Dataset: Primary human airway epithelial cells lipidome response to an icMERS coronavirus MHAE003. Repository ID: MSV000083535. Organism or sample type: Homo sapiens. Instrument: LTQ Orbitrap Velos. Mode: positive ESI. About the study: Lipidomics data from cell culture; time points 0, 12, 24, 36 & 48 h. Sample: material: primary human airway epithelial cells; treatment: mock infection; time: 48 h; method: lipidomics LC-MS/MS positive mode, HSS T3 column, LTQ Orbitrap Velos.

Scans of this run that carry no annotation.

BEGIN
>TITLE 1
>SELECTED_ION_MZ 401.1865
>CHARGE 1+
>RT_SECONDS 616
Product m/z, INTENSITY
383.331, 0.07
365.322, 0.04
354.243, 0.10
299.125, 0.05
246.186, 0.03
241.086, 0.04
221.151, 0.06
149.059, 0.06
140.144, 0.03
138.128, 0.04
119.049, 1.00
111.044, 0.03
91.054, 0.05
END

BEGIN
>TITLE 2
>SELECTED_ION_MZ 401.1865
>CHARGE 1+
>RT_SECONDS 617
Product m/z, INTENSITY
383.376, 1.00
382.440, 0.07
369.381, 0.10
356.426, 0.08
345.423, 0.05
343.404, 0.03
341.396, 0.06
338.419, 0.11
283.355, 0.04
265.841, 0.07
265.207, 0.70
156.169, 0.05
119.072, 0.04
END

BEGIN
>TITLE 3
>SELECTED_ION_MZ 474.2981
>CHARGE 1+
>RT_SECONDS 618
Product m/z, INTENSITY
457.389, 0.42
456.455, 0.97
455.412, 0.24
442.392, 0.12
439.371, 0.15
429.392, 0.52
428.413, 0.17
418.397, 0.11
416.403, 0.18
414.425, 0.12
413.368, 0.17
411.421, 0.41
397.298, 0.11
395.417, 0.11
387.350, 1.00
375.365, 0.09
372.389, 0.23
362.394, 0.61
361.438, 0.12
341.366, 0.11
335.398, 0.26
123.112, 0.09
END

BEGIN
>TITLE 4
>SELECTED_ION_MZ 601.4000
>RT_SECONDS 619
Product m/z, INTENSITY
584.513, 0.85
583.469, 1.00
569.582, 0.42
565.635, 0.17
556.586, 0.63
555.714, 0.19
543.530, 0.37
542.654, 0.18
541.503, 0.32
527.401, 0.21
525.600, 0.21
501.516, 0.40
500.556, 0.37
499.529, 0.19
469.549, 0.20
468.568, 0.18
416.360, 0.29
369.414, 0.16
299.338, 0.65
298.303, 0.70
216.250, 0.49
185.193, 0.41
END

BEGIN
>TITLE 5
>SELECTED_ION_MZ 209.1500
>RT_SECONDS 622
Product m/z, INTENSITY
191.230, 1.00
181.213, 0.08
179.206, 0.07
173.121, 0.05
166.976, 0.13
153.188, 0.15
152.188, 0.06
149.129, 0.21
139.118, 0.09
131.161, 0.08
127.105, 0.03
123.127, 0.12
115.104, 1.00
END

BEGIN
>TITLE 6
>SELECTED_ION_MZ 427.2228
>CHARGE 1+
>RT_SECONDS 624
Product m/z, INTENSITY
410.362, 0.28
409.440, 1.00
408.436, 0.32
396.426, 0.10
395.370, 0.21
393.385, 0.07
391.422, 0.18
382.427, 0.17
381.389, 0.16
379.398, 0.07
371.414, 0.07
367.344, 0.16
364.434, 0.07
363.381, 0.08
353.359, 0.10
325.317, 0.08
315.267, 0.13
314.307, 0.17
297.260, 0.08
287.313, 0.11
269.275, 0.41
129.102, 0.10
END

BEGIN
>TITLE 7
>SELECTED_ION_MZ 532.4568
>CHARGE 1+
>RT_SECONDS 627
Product m/z, INTENSITY
515.537, 0.08
514.541, 0.34
500.494, 0.04
497.522, 0.03
487.389, 0.08
469.358, 0.07
460.711, 0.04
459.559, 0.04
394.275, 0.07
393.470, 1.00
307.285, 0.06
281.278, 0.24
146.107, 0.07
END

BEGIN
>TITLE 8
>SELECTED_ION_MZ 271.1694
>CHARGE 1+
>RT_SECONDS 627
Product m/z, INTENSITY
254.233, 0.20
253.297, 1.00
239.291, 0.05
227.255, 0.08
217.021, 0.04
214.273, 0.03
213.272, 0.08
201.257, 0.10
175.127, 0.04
171.167, 0.04
149.186, 0.11
123.146, 0.04
END

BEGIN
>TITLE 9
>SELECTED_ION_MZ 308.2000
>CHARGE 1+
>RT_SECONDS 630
Product m/z, INTENSITY
308.197, 1.00
291.170, 0.02
290.187, 0.03
225.124, 0.02
224.139, 0.32
207.113, 0.53
102.091, 0.04
END

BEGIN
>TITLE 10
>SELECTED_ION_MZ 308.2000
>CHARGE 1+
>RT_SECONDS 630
Product m/z, INTENSITY
291.234, 0.15
290.302, 0.11
225.174, 0.13
224.188, 0.49
207.190, 1.00
END

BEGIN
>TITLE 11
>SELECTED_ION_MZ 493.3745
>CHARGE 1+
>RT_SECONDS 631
Product m/z, INTENSITY
476.566, 0.05
475.544, 0.07
435.348, 0.05
394.405, 0.11
393.381, 0.28
392.390, 1.00
381.400, 0.42
380.412, 0.65
END

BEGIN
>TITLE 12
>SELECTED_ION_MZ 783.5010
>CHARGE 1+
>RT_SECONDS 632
Product m/z, INTENSITY
765.712, 0.30
764.985, 0.11
751.647, 0.07
747.623, 0.04
739.557, 0.03
723.502, 0.09
696.817, 0.03
685.660, 0.04
671.714, 0.03
605.588, 0.03
517.510, 0.03
409.362, 0.12
397.399, 0.07
393.282, 0.07
392.352, 1.00
374.317, 0.11
308.285, 0.06
END

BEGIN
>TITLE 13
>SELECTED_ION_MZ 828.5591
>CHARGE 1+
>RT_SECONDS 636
Product m/z, INTENSITY
811.605, 0.56
810.717, 0.45
796.808, 0.13
794.717, 0.12
793.900, 0.21
792.494, 0.20
783.792, 0.47
744.686, 0.12
742.538, 0.18
741.677, 1.00
739.652, 0.13
716.746, 0.13
696.706, 0.11
656.439, 0.14
649.468, 0.13
643.769, 0.47
582.577, 0.14
516.389, 0.13
451.954, 0.13
442.444, 0.12
437.501, 0.18
224.118, 0.20
END

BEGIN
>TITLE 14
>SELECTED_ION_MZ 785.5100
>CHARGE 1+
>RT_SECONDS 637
Product m/z, INTENSITY
777.185, 0.27
768.724, 0.60
767.973, 0.67
767.205, 0.19
753.501, 0.25
750.811, 0.20
733.123, 0.21
725.636, 0.28
711.666, 0.18
687.616, 0.25
685.699, 0.18
684.675, 0.16
673.722, 0.24
645.793, 0.18
578.736, 0.29
409.318, 0.55
399.260, 0.72
394.345, 0.84
393.439, 1.00
392.415, 0.53
375.384, 0.21
199.217, 0.44
END

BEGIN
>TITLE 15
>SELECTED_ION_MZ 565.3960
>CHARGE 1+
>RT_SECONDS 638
Product m/z, INTENSITY
548.257, 0.04
547.505, 0.62
393.084, 0.08
392.394, 1.00
174.196, 0.30
END

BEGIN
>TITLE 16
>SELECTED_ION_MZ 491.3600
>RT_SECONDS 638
Product m/z, INTENSITY
392.254, 0.81
374.243, 0.51
308.197, 1.00
100.112, 0.92
END

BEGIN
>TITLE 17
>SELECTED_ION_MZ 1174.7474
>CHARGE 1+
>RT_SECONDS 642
Product m/z, INTENSITY
1159.247, 0.37
1157.285, 1.00
1148.389, 0.35
1141.902, 0.37
1117.925, 0.68
1106.458, 0.43
1033.949, 0.57
981.540, 0.42
922.451, 0.47
904.578, 0.66
901.977, 0.67
883.202, 0.46
811.847, 0.35
806.814, 0.44
791.370, 0.35
706.294, 0.38
695.849, 0.66
549.646, 0.42
531.833, 0.45
412.781, 0.36
239.752, 0.41
227.198, 0.73
END

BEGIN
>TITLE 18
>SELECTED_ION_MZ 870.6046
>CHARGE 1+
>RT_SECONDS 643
Product m/z, INTENSITY
853.414, 0.06
852.693, 0.17
841.573, 0.06
838.687, 0.13
836.924, 0.06
835.776, 0.08
825.725, 0.05
824.784, 0.06
813.454, 0.08
810.805, 0.06
807.759, 0.07
803.775, 0.31
798.424, 0.05
783.822, 0.09
772.912, 0.06
750.719, 0.05
732.075, 0.05
685.876, 1.00
586.506, 0.07
506.305, 0.05
409.358, 0.04
323.843, 0.05
END

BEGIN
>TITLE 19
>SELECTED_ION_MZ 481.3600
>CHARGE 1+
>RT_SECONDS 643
Product m/z, INTENSITY
463.476, 0.09
462.443, 0.06
394.376, 0.37
393.468, 1.00
392.358, 0.26
END

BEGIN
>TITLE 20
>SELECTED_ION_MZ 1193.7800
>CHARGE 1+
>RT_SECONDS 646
Product m/z, INTENSITY
1175.712, 1.00
1156.883, 0.89
1139.888, 0.43
1127.966, 0.38
1125.344, 0.38
1119.223, 0.35
1112.073, 0.35
1107.002, 0.76
1043.498, 0.34
999.988, 0.39
963.470, 0.39
911.755, 0.33
857.987, 0.93
831.618, 0.65
750.815, 0.62
686.031, 0.53
661.875, 0.32
651.774, 0.77
592.115, 0.46
450.158, 0.44
373.788, 0.60
355.441, 0.62
END

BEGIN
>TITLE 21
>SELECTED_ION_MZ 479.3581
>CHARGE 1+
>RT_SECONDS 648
Product m/z, INTENSITY
479.357, 0.06
392.254, 1.00
374.243, 0.36
308.197, 0.71
END

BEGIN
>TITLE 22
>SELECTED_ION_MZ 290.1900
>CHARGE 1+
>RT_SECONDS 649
Product m/z, INTENSITY
290.186, 1.00
275.162, 0.01
272.174, 0.02
244.178, 0.01
234.124, 0.13
232.108, 0.03
216.113, 0.04
207.113, 0.24
206.129, 0.05
205.121, 0.02
189.102, 0.02
171.113, 0.02
151.050, 0.01
150.066, 0.01
149.059, 0.02
124.112, 0.01
124.039, 0.05
123.055, 0.01
END

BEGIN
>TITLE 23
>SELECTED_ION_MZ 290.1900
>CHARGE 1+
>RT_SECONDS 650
Product m/z, INTENSITY
273.206, 0.15
272.258, 0.96
271.285, 1.00
254.289, 0.03
235.077, 0.05
234.236, 0.83
232.295, 0.04
227.263, 0.04
207.163, 0.17
205.256, 0.05
171.205, 0.15
150.160, 0.04
149.116, 0.07
END

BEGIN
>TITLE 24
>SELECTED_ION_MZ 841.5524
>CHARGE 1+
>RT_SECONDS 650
Product m/z, INTENSITY
824.725, 0.55
823.732, 1.00
809.590, 0.28
806.836, 0.18
805.530, 0.18
784.670, 0.17
783.696, 0.11
781.379, 0.17
754.816, 0.22
723.720, 0.18
672.249, 0.10
656.828, 0.99
593.394, 0.10
585.524, 0.30
583.360, 0.15
577.580, 0.14
569.544, 0.12
553.468, 0.11
535.453, 0.12
450.278, 0.81
449.440, 0.24
284.316, 0.11
END

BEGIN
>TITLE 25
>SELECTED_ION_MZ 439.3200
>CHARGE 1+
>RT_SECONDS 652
Product m/z, INTENSITY
394.260, 1.00
393.257, 0.15
392.251, 0.04
383.141, 0.10
376.249, 0.45
375.247, 0.08
374.241, 0.06
327.078, 0.08
310.203, 0.53
309.200, 0.34
308.194, 0.14
151.110, 0.03
149.059, 0.05
140.143, 0.03
END

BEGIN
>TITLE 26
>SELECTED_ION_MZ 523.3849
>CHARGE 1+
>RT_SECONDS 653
Product m/z, INTENSITY
506.487, 0.06
505.469, 0.34
504.680, 0.05
491.402, 0.06
478.540, 0.05
477.554, 0.06
465.356, 0.13
463.424, 0.06
449.505, 0.05
447.514, 0.03
436.529, 0.04
421.354, 0.34
411.484, 0.06
410.485, 0.04
394.479, 0.04
393.354, 0.09
392.408, 0.12
132.175, 1.00
END

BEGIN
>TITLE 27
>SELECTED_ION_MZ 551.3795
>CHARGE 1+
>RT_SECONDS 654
Product m/z, INTENSITY
533.518, 0.41
393.013, 0.08
392.334, 1.00
160.138, 0.14
142.164, 0.08
END

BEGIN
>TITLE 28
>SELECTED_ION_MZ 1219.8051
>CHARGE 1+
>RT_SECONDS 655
Product m/z, INTENSITY
1212.595, 0.37
1202.394, 0.57
1200.077, 0.71
1199.433, 0.51
1183.485, 1.00
1175.619, 0.44
1157.879, 0.34
1155.115, 0.56
1150.057, 0.39
1134.561, 0.75
1003.897, 0.37
996.203, 0.51
991.999, 0.55
963.225, 0.44
935.029, 0.56
913.198, 0.41
885.571, 0.42
883.458, 0.36
846.484, 0.49
737.259, 0.37
712.039, 0.37
250.835, 0.36
END

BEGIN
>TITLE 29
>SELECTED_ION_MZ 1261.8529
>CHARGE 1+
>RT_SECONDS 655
Product m/z, INTENSITY
1251.198, 0.40
1235.933, 0.71
1228.492, 0.49
1220.826, 0.73
1217.822, 0.45
1187.272, 0.89
1146.469, 0.93
1112.878, 0.74
1090.973, 0.47
1087.209, 0.45
1085.630, 1.00
1069.967, 0.42
986.711, 0.40
977.617, 0.42
897.615, 0.53
731.249, 0.55
717.469, 0.51
618.821, 0.57
556.282, 0.45
328.341, 0.43
304.001, 0.58
295.928, 0.39
END

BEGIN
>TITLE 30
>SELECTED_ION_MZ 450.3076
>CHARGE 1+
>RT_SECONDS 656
Product m/z, INTENSITY
393.262, 0.07
392.254, 1.00
375.912, 0.06
374.244, 0.36
308.196, 0.64
284.092, 0.06
163.982, 0.08
114.959, 0.07
105.071, 0.07
91.867, 0.06
END

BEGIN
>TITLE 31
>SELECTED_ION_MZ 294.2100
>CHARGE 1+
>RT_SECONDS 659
Product m/z, INTENSITY
278.011, 0.19
266.246, 0.33
263.882, 0.06
258.314, 0.62
248.273, 0.50
247.072, 0.19
246.201, 0.39
238.291, 1.00
216.182, 0.06
210.241, 0.16
207.125, 0.12
171.159, 0.12
144.127, 0.07
122.991, 0.11
END

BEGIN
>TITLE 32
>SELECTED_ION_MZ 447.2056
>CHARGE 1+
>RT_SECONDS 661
Product m/z, INTENSITY
447.206, 1.00
391.144, 0.23
353.188, 0.45
297.125, 0.06
241.063, 0.03
165.031, 0.08
136.052, 0.03
END

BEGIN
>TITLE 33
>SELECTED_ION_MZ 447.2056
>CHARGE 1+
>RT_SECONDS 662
Product m/z, INTENSITY
431.212, 0.03
430.516, 0.06
429.472, 0.18
428.521, 0.04
391.293, 1.00
353.356, 0.66
345.359, 0.07
344.400, 0.05
335.177, 0.05
297.243, 0.05
END

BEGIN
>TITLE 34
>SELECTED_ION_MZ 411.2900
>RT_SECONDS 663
Product m/z, INTENSITY
402.493, 0.09
394.367, 0.15
393.348, 1.00
392.456, 0.21
379.210, 0.11
375.427, 0.09
369.303, 0.04
367.302, 0.06
366.365, 0.05
365.404, 0.13
355.265, 0.07
353.357, 0.11
351.392, 0.15
349.349, 0.04
337.343, 0.10
323.353, 0.04
310.310, 0.08
309.288, 0.06
295.264, 0.07
293.339, 0.06
233.162, 0.13
223.231, 0.03
END

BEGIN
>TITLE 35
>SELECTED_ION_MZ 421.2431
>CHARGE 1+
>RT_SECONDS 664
Product m/z, INTENSITY
393.086, 0.03
376.259, 1.00
375.252, 0.09
337.022, 0.03
291.194, 0.26
235.119, 0.03
149.060, 0.05
123.117, 0.04
END

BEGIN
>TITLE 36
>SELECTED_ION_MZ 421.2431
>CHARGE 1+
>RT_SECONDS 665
Product m/z, INTENSITY
404.467, 0.05
403.451, 0.07
376.459, 0.18
375.425, 0.08
337.321, 0.18
320.361, 0.04
319.356, 1.00
END

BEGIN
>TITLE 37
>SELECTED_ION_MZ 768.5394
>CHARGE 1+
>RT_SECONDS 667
Product m/z, INTENSITY
750.604, 0.03
668.632, 0.31
628.725, 0.03
585.597, 0.18
467.519, 1.00
385.400, 0.37
302.342, 0.06
184.191, 0.19
END

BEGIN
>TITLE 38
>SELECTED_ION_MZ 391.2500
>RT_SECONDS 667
Product m/z, INTENSITY
307.185, 1.00
306.181, 0.54
289.178, 0.32
END

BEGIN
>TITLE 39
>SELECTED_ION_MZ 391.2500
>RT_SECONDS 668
Product m/z, INTENSITY
373.394, 0.09
308.246, 0.09
307.291, 0.61
306.290, 0.51
289.284, 1.00
223.185, 0.03
END

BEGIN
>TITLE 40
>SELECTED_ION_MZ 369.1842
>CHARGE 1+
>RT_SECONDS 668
Product m/z, INTENSITY
327.183, 0.03
313.120, 1.00
257.057, 0.39
256.151, 0.09
245.093, 0.03
227.047, 0.12
175.015, 0.17
155.047, 0.06
149.060, 0.05
142.039, 0.10
119.049, 0.08
105.070, 0.04
105.033, 0.06
END

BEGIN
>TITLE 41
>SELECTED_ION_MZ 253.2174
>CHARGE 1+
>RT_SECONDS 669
Product m/z, INTENSITY
236.287, 0.61
218.059, 0.10
217.266, 1.00
211.210, 0.31
207.233, 0.43
195.195, 0.42
181.207, 0.75
180.212, 0.59
179.210, 0.17
169.167, 0.10
165.143, 0.12
161.168, 0.11
155.125, 0.11
154.149, 0.12
153.123, 0.32
141.159, 0.26
139.156, 0.30
138.152, 0.45
137.135, 0.12
125.140, 0.23
121.149, 0.13
109.149, 0.09
END

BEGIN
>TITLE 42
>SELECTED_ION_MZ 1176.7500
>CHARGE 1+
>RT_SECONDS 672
Product m/z, INTENSITY
1173.495, 0.76
1161.729, 0.64
1159.054, 0.78
1131.964, 0.86
1090.142, 0.47
1063.285, 0.68
1047.833, 0.99
1045.926, 0.52
1043.134, 0.47
1037.741, 0.55
1030.431, 0.54
1019.366, 0.87
962.050, 0.49
893.214, 0.72
887.612, 0.51
848.882, 0.85
839.645, 1.00
792.790, 0.53
784.736, 0.49
613.628, 0.62
602.196, 0.46
377.404, 0.58
END

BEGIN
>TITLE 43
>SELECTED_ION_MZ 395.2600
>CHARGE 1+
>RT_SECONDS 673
Product m/z, INTENSITY
377.252, 0.59
375.247, 0.08
311.205, 1.00
310.203, 0.66
309.200, 0.34
308.198, 0.06
283.206, 0.09
283.186, 0.05
282.202, 0.41
281.196, 0.09
240.200, 0.05
239.198, 0.20
226.144, 0.04
225.144, 0.07
210.122, 0.07
209.118, 0.10
208.116, 0.11
207.114, 0.05
140.107, 0.05
127.073, 0.13
END

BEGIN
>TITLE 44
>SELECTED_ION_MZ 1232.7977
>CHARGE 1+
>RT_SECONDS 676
Product m/z, INTENSITY
1216.342, 0.27
1197.132, 1.00
1183.623, 0.27
1160.853, 0.23
1148.120, 0.23
1146.073, 0.67
1142.407, 0.42
1136.712, 0.28
989.331, 0.20
949.240, 0.24
920.789, 0.29
862.615, 0.20
838.849, 0.25
833.525, 0.22
769.735, 0.27
720.123, 0.20
695.927, 0.23
673.019, 0.22
665.256, 0.21
649.130, 0.60
645.192, 0.20
627.626, 0.21
END

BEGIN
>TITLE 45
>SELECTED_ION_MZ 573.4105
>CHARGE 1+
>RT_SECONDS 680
Product m/z, INTENSITY
556.429, 0.04
555.515, 0.08
513.527, 0.04
392.404, 0.29
383.377, 0.04
182.819, 0.11
182.180, 1.00
139.163, 0.04
END

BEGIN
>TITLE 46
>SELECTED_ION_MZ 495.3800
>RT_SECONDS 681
Product m/z, INTENSITY
478.386, 0.04
477.433, 0.16
463.418, 0.03
450.428, 0.05
439.339, 0.06
437.400, 0.09
435.416, 0.07
394.391, 0.15
393.333, 0.12
392.358, 1.00
104.076, 0.05
103.138, 0.06
102.116, 0.09
END

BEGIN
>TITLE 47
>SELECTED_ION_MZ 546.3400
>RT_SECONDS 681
Product m/z, INTENSITY
546.338, 0.80
485.321, 0.04
483.343, 0.07
469.327, 0.47
457.327, 0.44
456.319, 0.06
425.300, 0.09
410.314, 0.07
409.306, 1.00
395.290, 0.07
302.196, 0.34
168.138, 0.11
154.159, 0.03
138.128, 0.03
124.112, 0.28
102.091, 0.15
END

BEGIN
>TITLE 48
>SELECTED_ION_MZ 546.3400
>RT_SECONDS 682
Product m/z, INTENSITY
529.439, 0.04
528.481, 0.06
501.485, 0.04
499.539, 0.06
485.455, 0.05
484.178, 0.04
483.480, 0.72
470.483, 0.05
469.486, 1.00
457.467, 0.46
456.484, 0.14
455.446, 0.23
447.401, 0.03
434.479, 0.03
410.430, 0.12
409.422, 0.34
395.416, 0.24
392.410, 0.03
END

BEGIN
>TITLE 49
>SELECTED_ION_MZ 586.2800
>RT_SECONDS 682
Product m/z, INTENSITY
300.142, 0.04
299.139, 0.07
199.169, 0.20
195.036, 1.00
116.968, 0.28
END

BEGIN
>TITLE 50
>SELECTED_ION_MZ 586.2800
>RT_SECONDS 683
Product m/z, INTENSITY
569.531, 0.89
568.580, 0.19
567.760, 0.08
550.615, 0.04
542.929, 0.04
541.512, 0.07
540.472, 0.04
530.311, 0.04
529.402, 0.04
526.588, 0.04
525.602, 0.04
523.496, 0.04
511.546, 0.03
487.586, 0.03
474.461, 0.03
392.382, 0.29
300.335, 0.11
299.230, 0.17
210.256, 0.06
199.218, 0.15
195.890, 0.13
195.058, 1.00
END

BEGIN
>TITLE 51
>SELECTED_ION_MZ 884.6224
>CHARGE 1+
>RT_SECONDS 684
Product m/z, INTENSITY
867.892, 1.00
866.824, 0.95
864.833, 0.29
855.050, 0.30
853.586, 0.47
852.718, 0.39
849.736, 0.64
849.119, 0.28
824.966, 0.31
799.823, 0.38
797.753, 0.31
768.712, 0.30
766.629, 0.33
761.628, 0.67
746.044, 0.32
699.869, 0.65
684.640, 0.80
597.677, 0.32
483.513, 0.85
402.385, 0.36
401.458, 0.70
284.310, 0.51
END

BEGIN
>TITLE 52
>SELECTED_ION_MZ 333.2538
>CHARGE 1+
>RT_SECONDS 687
Product m/z, INTENSITY
316.125, 0.13
315.358, 1.00
301.351, 0.04
297.342, 0.06
287.319, 0.17
277.337, 0.12
275.278, 0.09
273.254, 0.10
249.274, 0.04
211.198, 0.14
187.238, 0.03
149.141, 0.10
END

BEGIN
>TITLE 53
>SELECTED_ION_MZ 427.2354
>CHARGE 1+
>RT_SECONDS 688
Product m/z, INTENSITY
410.401, 0.58
409.386, 1.00
408.257, 0.19
395.392, 0.15
391.440, 0.11
382.294, 0.14
381.350, 0.13
371.287, 0.06
369.405, 0.13
367.223, 0.20
363.433, 0.06
353.360, 0.11
341.251, 0.06
325.206, 0.07
315.390, 0.12
295.222, 0.07
287.293, 0.14
269.235, 0.42
237.205, 0.06
185.177, 0.08
140.145, 0.42
129.061, 0.07
END

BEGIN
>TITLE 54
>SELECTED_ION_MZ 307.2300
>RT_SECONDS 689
Product m/z, INTENSITY
288.694, 0.05
280.120, 0.05
279.278, 0.25
273.225, 0.04
271.311, 1.00
265.996, 0.03
253.300, 0.03
249.291, 0.16
231.236, 0.10
224.207, 0.03
223.230, 0.05
191.213, 0.06
189.244, 0.03
179.200, 0.12
177.222, 0.22
175.228, 0.11
133.165, 0.04
125.108, 0.05
123.134, 0.14
95.111, 0.04
END

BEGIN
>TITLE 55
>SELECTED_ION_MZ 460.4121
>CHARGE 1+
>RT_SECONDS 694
Product m/z, INTENSITY
442.478, 0.04
349.014, 0.07
348.397, 1.00
321.387, 0.28
140.147, 0.10
END

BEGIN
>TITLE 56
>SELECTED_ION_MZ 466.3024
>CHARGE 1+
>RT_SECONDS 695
Product m/z, INTENSITY
423.051, 0.06
422.388, 0.81
421.432, 1.00
420.320, 0.04
338.381, 0.03
337.338, 0.05
320.333, 0.19
319.356, 0.29
END

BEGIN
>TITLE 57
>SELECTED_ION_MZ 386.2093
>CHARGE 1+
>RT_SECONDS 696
Product m/z, INTENSITY
370.688, 0.04
369.381, 1.00
368.332, 0.22
233.286, 0.04
END

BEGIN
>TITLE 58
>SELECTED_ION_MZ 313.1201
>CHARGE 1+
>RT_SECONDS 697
Product m/z, INTENSITY
296.354, 0.05
285.351, 0.15
281.296, 0.05
271.340, 0.32
258.012, 0.05
257.172, 1.00
225.244, 0.03
193.208, 0.05
175.104, 0.27
158.137, 0.03
156.144, 0.10
149.168, 0.07
138.170, 0.07
83.110, 0.53
END

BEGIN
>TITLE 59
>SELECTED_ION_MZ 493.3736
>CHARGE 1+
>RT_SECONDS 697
Product m/z, INTENSITY
476.398, 0.28
475.485, 0.37
461.461, 0.06
457.315, 0.04
451.283, 0.05
449.324, 0.04
448.372, 0.61
447.453, 0.11
435.427, 0.17
433.374, 0.11
430.385, 0.07
417.461, 0.17
416.780, 0.05
394.428, 0.07
393.416, 0.12
392.398, 1.00
381.365, 0.08
273.295, 0.05
215.190, 0.03
END

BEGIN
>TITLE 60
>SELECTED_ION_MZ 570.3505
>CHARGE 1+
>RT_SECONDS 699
Product m/z, INTENSITY
570.351, 1.00
382.246, 0.04
356.230, 0.93
316.199, 0.04
298.202, 0.03
258.133, 0.03
242.138, 0.04
216.123, 0.97
202.107, 0.06
176.092, 0.05
159.065, 0.03
155.130, 0.04
140.107, 0.05
123.117, 0.25
115.039, 0.03
END
